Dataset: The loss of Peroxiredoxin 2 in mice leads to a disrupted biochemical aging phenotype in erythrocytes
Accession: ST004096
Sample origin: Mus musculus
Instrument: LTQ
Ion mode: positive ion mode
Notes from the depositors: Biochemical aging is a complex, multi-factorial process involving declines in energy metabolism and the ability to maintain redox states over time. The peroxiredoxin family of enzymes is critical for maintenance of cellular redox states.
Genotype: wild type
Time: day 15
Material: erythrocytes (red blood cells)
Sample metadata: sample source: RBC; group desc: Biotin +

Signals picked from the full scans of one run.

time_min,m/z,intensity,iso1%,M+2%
6.27,612.1,2.8e5,45,-
6.27,829.7,2.5e5,36,-
6.27,166.1,1.1e5,-,-
6.27,477.9,8.4e4,-,-
6.28,434.9,2.0e5,-,-
6.28,101.2,1.1e5,-,-
6.28,164.9,3.9e5,-,-
6.28,196.8,2.1e5,-,-
6.29,410.4,8.3e4,-,-
6.30,176.1,9.0e4,-,-
6.31,203.0,7.9e4,-,-
6.32,246.0,2.9e5,17,7
6.32,229.1,1.2e5,-,-
6.32,411.3,2.0e5,-,-
6.32,204.1,1.2e5,-,-
6.34,324.3,1.9e5,28,-
6.34,172.1,8.0e4,-,-
6.34,202.0,7.8e4,-,-
6.35,102.2,3.0e5,-,-
6.35,198.0,1.9e5,-,-
6.39,336.8,9.8e4,25,-
6.40,135.2,1.6e5,-,-
6.43,168.1,8.7e4,-,-
6.43,411.2,8.6e4,-,-
6.47,195.8,7.3e5,-,-
6.47,164.0,1.7e5,-,-
6.47,182.0,1.0e5,-,-
6.48,152.1,9.2e4,-,-
6.49,151.1,2.0e5,-,-
6.49,150.1,8.5e4,-,-
6.51,123.1,9.4e4,-,-
6.56,209.8,9.0e4,-,-
7.10,148.1,1.7e5,-,-
7.10,147.1,1.1e5,-,-
7.24,148.1,2.6e5,-,-
7.24,147.1,1.7e5,-,-
7.24,121.1,1.0e5,15,-
7.24,145.1,1.3e5,-,-
7.24,129.1,1.1e5,-,-
7.24,131.1,9.8e4,-,-
